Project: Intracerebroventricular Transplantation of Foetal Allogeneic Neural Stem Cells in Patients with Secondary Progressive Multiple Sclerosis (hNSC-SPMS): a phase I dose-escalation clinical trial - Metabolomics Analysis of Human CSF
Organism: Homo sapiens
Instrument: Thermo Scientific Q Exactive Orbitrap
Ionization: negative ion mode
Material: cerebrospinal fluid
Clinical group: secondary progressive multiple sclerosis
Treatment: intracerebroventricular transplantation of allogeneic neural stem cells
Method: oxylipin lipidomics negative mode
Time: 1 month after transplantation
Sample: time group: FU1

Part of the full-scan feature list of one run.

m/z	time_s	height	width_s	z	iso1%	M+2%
511.1166	4	2.3e4	3	-	-	-
551.1482	5	2.2e4	4	-	-	-
131.0352	6	6.7e4	6	-	-	-
215.1287	6	2.6e4	6	-	-	-
271.9218	6	2.3e4	3	-	-	-
446.0853	6	2.3e4	2	-	-	-
260.9943	7	2.3e4	10	-	-	-
161.8491	7	2.4e4	5	-	-	-
594.1239	7	2.3e4	9	-	-	-
122.0600	8	2.6e4	14	-	-	-
139.9071	8	2.3e4	4	-	-	-
561.0418	8	2.5e4	3	-	-	-
170.8326	8	2.3e4	3	-	-	-
271.9742	9	2.3e4	6	-	-	-
204.9662	9	2.2e4	8	-	-	-
224.0317	10	4.9e4	3	-	-	-
203.9723	10	2.2e4	9	-	-	-
177.1027	10	2.2e4	3	-	-	-
305.8769	11	2.4e4	9	-	-	-
135.9010	11	2.2e4	4	-	-	-
227.8944	11	2.5e4	7	-	-	-
511.1168	11	2.3e4	6	-	-	-
189.8653	12	2.2e4	2	-	-	-
199.1085	12	2.2e4	6	-	-	-
261.1359	14	2.7e4	20	-	-	-
252.1357	14	2.4e4	6	-	-	-
594.1238	15	2.2e4	9	-	-	-
223.1088	15	2.2e4	5	-	-	-
267.8726	15	2.2e4	5	-	-	-
144.9225	16	2.3e4	13	-	-	-
101.0231	16	2.6e4	18	-	-	-
243.1603	17	2.3e4	4	-	-	-
267.9291	18	2.7e4	10	-	-	-
498.0938	18	2.3e4	3	-	-	-
346.8411	18	2.3e4	15	-	-	-
269.9950	18	2.2e4	3	-	-	-
223.1199	19	2.9e4	19	-	-	-
232.1092	19	2.7e4	18	-	-	-
243.1251	19	2.2e4	12	-	-	-
253.2175	19	2.2e4	3	-	-	-
122.0713	19	2.2e4	11	-	-	-
186.8651	20	2.4e4	15	-	-	-
299.9794	20	2.4e4	9	-	-	-
250.1199	20	2.2e4	3	-	-	-
205.0980	20	2.2e4	2	-	-	-
232.1202	20	2.5e4	6	-	-	-
201.1129	20	2.4e4	17	-	-	-
237.0993	21	2.9e4	18	-	-	-
112.0504	21	2.6e4	24	-	-	-
251.1152	21	2.6e4	22	-	-	-
256.1207	21	2.4e4	3	-	-	-
117.0447	22	2.6e4	14	-	-	-
212.0937	22	2.6e4	8	-	-	-
147.0668	22	1.1e5	31	-	-	-
177.0776	22	1.0e5	19	-	-	-
158.0352	22	3.6e4	12	-	-	-
195.0883	22	2.5e4	18	-	-	-
267.8728	22	2.3e4	3	-	-	-
227.0935	22	2.2e4	4	-	-	-
182.0565	23	3.4e4	7	-	-	-
170.8326	23	2.4e4	20	-	-	-
189.0777	23	1.1e5	15	-	-	-
146.0351	23	8.7e4	11	-	-	-
120.0192	23	4.1e4	14	-	-	-
115.0290	23	2.2e4	6	-	-	-
148.0507	24	3.5e5	14	-	-	-
134.0350	24	2.9e5	14	-	-	-
163.0618	24	2.3e5	12	-	-	-
107.0351	24	1.6e5	14	-	-	-
175.0619	24	1.6e5	10	-	-	-
160.0509	24	1.2e5	10	-	-	-
118.0399	24	1.2e5	15	-	-	-
187.0620	24	9.9e4	10	-	-	-
107.0432	24	9.4e4	19	-	-	-
178.0616	24	8.9e4	12	-	-	-
173.0462	24	7.3e4	9	-	-	-
201.0777	24	7.3e4	14	-	-	-
138.0299	24	6.4e4	10	-	-	-
191.0570	24	6.1e4	8	-	-	-
141.0296	24	6.0e4	10	-	-	-
228.0890	24	4.3e4	8	-	-	-
198.0781	24	4.3e4	13	-	-	-
204.0887	24	3.8e4	12	-	-	-
232.0840	24	3.5e4	7	-	-	-
116.0342	24	3.4e4	24	-	-	-
184.0622	24	3.0e4	10	-	-	-
174.0773	24	2.6e4	17	-	-	-
181.0725	24	2.6e4	10	-	-	-
160.0617	24	2.6e4	12	-	-	-
220.0839	24	2.6e4	6	-	-	-
226.0733	24	2.4e4	5	-	-	-
147.0304	24	2.3e4	8	-	-	-
119.0338	24	1.9e5	10	-	-	-
145.0512	24	1.9e5	12	-	-	-
137.0347	24	1.3e5	13	-	-	-
166.0615	24	1.2e5	14	-	-	-
202.0731	24	7.8e4	8	-	-	-
179.0568	24	6.8e4	9	-	-	-
126.0298	24	5.9e4	12	-	-	-
142.0401	24	4.8e4	15	-	-	-
214.0732	24	4.8e4	9	-	-	-
190.0617	24	4.4e4	13	-	-	-
135.0190	24	3.9e4	10	-	-	-
151.0616	24	3.9e4	26	-	-	-
231.0886	24	3.8e4	12	-	-	-
188.0573	24	3.5e4	9	-	-	-
129.0295	24	3.4e4	14	-	-	-
180.0409	24	2.5e4	5	-	-	-
169.0510	24	2.5e4	11	-	-	-
215.1286	24	2.4e4	6	-	-	-
223.0835	24	2.3e4	3	-	-	-
162.0778	24	2.3e4	9	-	-	-
185.9491	24	2.2e4	4	-	-	-
119.0240	24	1.0e5	11	-	-	-
113.0345	24	8.3e4	19	-	-	-
205.0728	24	6.2e4	8	-	-	-
186.0780	24	6.1e4	14	-	-	-
104.0422	24	4.1e4	16	-	-	-
203.0571	24	3.8e4	8	-	-	-
137.0458	24	3.8e4	14	-	-	-
196.0724	24	3.0e4	12	-	-	-
167.0567	24	2.7e4	11	-	-	-
243.0999	24	2.4e4	3	-	-	-
121.0589	24	2.4e4	6	-	-	-
216.8534	24	2.3e4	7	-	-	-
122.0349	25	2.9e5	12	-	-	-
136.0506	25	2.7e5	15	-	-	-
121.0508	25	1.5e5	24	-	-	-
157.0512	25	1.3e5	13	-	-	-
164.0458	25	1.2e5	9	-	-	-
140.0456	25	1.1e5	13	-	-	-
152.0457	25	1.1e5	10	-	-	-
149.0460	25	9.9e4	11	-	-	-
123.0189	25	7.2e4	12	-	-	-
217.0729	25	4.2e4	8	-	-	-
199.0621	25	3.6e4	11	-	-	-
204.0776	25	3.4e4	29	-	-	-
153.0297	25	3.0e4	8	-	-	-
208.0725	25	3.0e4	12	-	-	-
194.0566	25	2.9e4	6	-	-	-
144.9225	25	2.8e4	15	-	-	-
149.0540	25	2.6e4	9	-	-	-
242.1047	25	2.6e4	10	-	-	-
200.0574	25	2.5e4	6	-	-	-
244.0842	25	2.5e4	6	-	-	-
255.1002	25	2.4e4	5	-	-	-
235.0837	25	2.3e4	4	-	-	-
221.0679	25	2.2e4	4	-	-	-
134.8936	25	2.2e4	3	-	-	-
133.0510	25	1.1e5	18	-	-	-
111.0188	25	9.7e4	16	-	-	-
193.0726	25	6.9e4	10	-	-	-
150.0300	25	6.2e4	9	-	-	-
149.0348	25	5.0e4	10	-	-	-
172.0622	25	4.7e4	15	-	-	-
190.0729	25	4.2e4	12	-	-	-
163.0506	25	3.5e4	18	-	-	-
162.0301	25	3.1e4	8	-	-	-
181.0613	25	3.1e4	23	-	-	-
168.0406	25	2.9e4	7	-	-	-
200.0937	25	2.8e4	12	-	-	-
218.0682	25	2.5e4	5	-	-	-
274.1315	25	2.4e4	13	-	-	-
170.0564	25	2.4e4	4	-	-	-
177.0411	25	2.4e4	6	-	-	-
208.9532	25	2.4e4	19	-	-	-
155.0356	25	2.2e4	5	-	-	-
213.0884	25	2.2e4	11	-	-	-
230.1046	26	3.3e4	27	-	-	-
158.0716	26	3.3e4	25	-	-	-
167.0456	26	2.8e4	10	-	-	-
196.0623	26	2.3e4	6	-	-	-
216.0889	26	5.8e4	11	-	-	-
156.0559	26	5.4e4	15	-	-	-
259.9991	26	3.0e4	11	-	-	-
186.0668	26	2.8e4	9	-	-	-
210.0782	26	2.6e4	7	-	-	-
283.2647	26	2.4e4	11	-	-	-
234.0997	26	2.3e4	6	-	-	-
204.9658	26	2.3e4	6	-	-	-
129.0448	26	2.3e4	12	-	-	-
594.1240	26	2.2e4	6	-	-	-
171.0669	26	1.2e5	15	-	-	-
219.0885	26	5.0e4	20	-	-	-
172.0510	26	4.0e4	12	-	-	-
183.0669	26	3.4e4	13	-	-	-
260.1156	26	2.8e4	11	-	-	-
246.0998	26	2.7e4	9	-	-	-
131.0432	26	2.4e4	8	-	-	-
108.0555	26	2.4e4	10	-	-	-
176.0459	27	5.2e4	10	-	-	-
245.1043	27	3.6e4	31	-	-	-
213.0778	27	3.5e4	14	-	-	-
161.0825	27	3.5e4	33	-	-	-
218.1045	27	2.7e4	17	-	-	-
241.0840	27	2.4e4	6	-	-	-
122.0712	27	2.4e4	8	-	-	-
257.9585	27	2.5e4	6	-	-	-
233.9308	27	2.4e4	6	-	-	-
155.8925	27	2.2e4	3	-	-	-
